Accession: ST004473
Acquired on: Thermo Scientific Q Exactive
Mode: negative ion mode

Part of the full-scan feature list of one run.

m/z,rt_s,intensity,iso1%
658.001,421,1.5e5,-
837.507,421,1.4e5,-
840.670,421,1.4e5,107
587.330,421,1.3e5,-
834.678,421,1.3e5,119
676.334,421,1.3e5,-
545.490,421,1.3e5,-
657.335,421,1.3e5,-
781.010,421,1.3e5,-
333.477,421,1.2e5,-
730.669,421,1.2e5,127
979.348,421,1.2e5,-
836.509,421,1.1e5,-
390.987,421,1.1e5,-
643.661,421,1.1e5,-
764.673,421,1.1e5,-
842.000,421,1.1e5,-
927.010,421,1.0e5,-
943.013,421,1.0e5,-
468.980,421,9.9e4,-
196.973,421,9.8e4,-
291.210,421,9.6e4,-
749.002,421,9.2e4,-
254.971,421,9.2e4,-
572.990,421,9.1e4,-
540.497,421,8.8e4,-
143.970,421,8.7e4,-
365.247,421,8.6e4,-
201.967,421,8.6e4,-
546.488,421,8.5e4,-
141.973,421,8.1e4,-
729.004,421,7.9e4,-
231.953,421,7.8e4,-
704.500,421,7.8e4,-
194.976,421,7.8e4,-
890.010,421,7.6e4,-
691.339,421,7.3e4,-
656.669,421,6.9e4,-
620.003,421,6.4e4,-
198.970,421,6.2e4,-
929.006,421,6.1e4,-
159.066,422,4.0e5,-
783.007,422,3.8e5,42
193.070,422,3.7e5,-
121.033,422,3.7e5,-
596.496,422,3.1e5,-
112.999,422,2.4e5,-
730.003,422,2.3e5,66
544.491,422,2.0e5,-
802.006,422,2.0e5,-
568.996,422,2.0e5,-
307.974,422,1.9e5,-
625.994,422,1.9e5,60
203.042,422,1.8e5,-
766.670,422,1.8e5,-
493.485,422,1.7e5,31
105.019,422,1.7e5,-
873.342,422,1.7e5,-
594.499,422,1.6e5,-
192.067,422,1.5e5,-
678.997,422,1.4e5,-
567.997,422,1.4e5,-
599.492,422,1.3e5,59
138.067,422,1.3e5,-
927.675,422,1.3e5,-
871.344,422,1.2e5,-
176.952,422,1.2e5,-
621.001,422,1.2e5,-
105.030,422,1.1e5,-
174.104,422,1.1e5,-
945.344,422,1.1e5,-
925.011,422,9.7e4,-
213.045,422,9.6e4,-
942.015,422,9.4e4,-
555.322,422,9.4e4,-
163.040,422,8.4e4,-
328.983,422,8.2e4,-
329.982,422,8.2e4,-
757.503,422,6.8e4,-
703.500,422,6.4e4,-
511.999,422,5.8e4,-
104.026,422,5.7e4,-
205.039,422,5.5e4,-
329.093,424,3.8e5,-
144.066,424,3.6e5,-
87.009,424,3.6e5,-
102.020,424,3.1e5,-
165.078,424,2.4e5,-
122.045,424,1.3e5,-
120.049,424,1.1e5,-
90.011,424,1.0e5,-
183.999,424,6.4e4,-
152.047,424,5.8e4,-
221.053,424,5.7e4,-
215.129,424,5.4e4,-
88.004,425,3.7e5,-
146.867,425,2.3e5,-
200.932,425,1.3e5,-
130.051,425,1.3e5,-
197.958,425,1.1e5,-
201.113,425,1.1e5,-
185.082,425,8.8e4,-
128.072,425,7.3e4,-
91.031,425,7.2e4,-
148.864,425,5.9e4,-
237.003,425,4.7e4,-
79.939,425,4.5e4,-
96.922,426,4.5e5,-
198.954,426,3.8e5,-
103.040,426,3.7e5,-
144.870,426,1.8e5,-
74.024,426,1.8e5,-
98.025,426,1.6e5,-
108.902,426,1.6e5,-
137.024,426,1.3e5,-
131.071,426,1.2e5,-
198.934,426,1.0e5,-
126.031,426,1.0e5,-
137.083,426,9.7e4,-
112.040,426,8.7e4,-
269.212,426,8.1e4,-
186.113,426,7.1e4,-
126.056,426,6.7e4,-
222.077,426,5.3e4,-
159.102,426,4.9e4,-
130.889,428,2.5e5,-
128.892,428,2.4e5,-
179.038,428,2.3e5,-
464.302,428,2.0e5,-
158.061,428,1.7e5,-
143.071,428,1.7e5,-
118.969,428,1.6e5,-
127.015,428,1.2e5,-
252.942,428,1.1e5,-
220.971,428,1.1e5,-
110.899,428,8.8e4,-
335.125,428,8.2e4,-
128.045,428,8.0e4,-
89.035,428,5.4e4,-
254.938,428,4.7e4,-
171.056,428,4.4e4,-
120.057,428,4.2e4,-
116.972,429,4.4e5,-
169.070,429,4.3e5,-
138.056,429,3.4e5,-
206.040,429,3.3e5,-
135.045,429,3.2e5,11
258.921,429,3.1e5,-
122.061,429,2.6e5,-
276.978,429,2.1e5,-
157.087,429,1.7e5,-
218.093,429,1.7e5,-
312.908,429,1.7e5,22
276.932,429,1.6e5,-
166.836,429,1.4e5,-
323.011,429,1.1e5,-
329.923,429,1.1e5,-
122.025,429,9.5e4,-
219.077,429,9.3e4,-
132.886,429,8.1e4,-
257.925,429,7.5e4,-
278.975,429,7.3e4,-
300.968,429,7.0e4,-
171.066,429,6.8e4,-
145.041,429,6.7e4,-
222.991,429,6.6e4,-
192.958,429,6.3e4,-
168.136,429,6.1e4,-
120.045,429,5.7e4,-
137.987,429,5.6e4,-
160.040,429,5.0e4,-
95.976,429,4.6e4,-
208.061,429,4.6e4,-
222.968,429,4.3e4,-
128.901,429,4.2e4,-
80.965,429,4.2e4,-
203.046,429,4.0e4,-
164.035,431,4.5e5,-
162.842,431,4.4e5,-
164.839,431,4.0e5,-
173.004,431,3.1e5,-
236.045,431,2.6e5,-
130.957,431,2.5e5,-
146.025,431,2.4e5,-
144.045,431,2.3e5,-
98.967,431,2.3e5,-
152.884,431,2.2e5,-
287.034,431,2.1e5,-
205.050,431,1.9e5,-
166.835,431,1.7e5,-
164.838,431,1.4e5,-
108.045,431,1.3e5,-
159.905,431,1.3e5,-
187.039,431,1.2e5,-
225.026,431,1.2e5,-
130.996,431,1.1e5,-
94.030,431,1.1e5,-
175.001,431,1.0e5,-
132.900,431,9.8e4,-
132.954,431,9.6e4,-
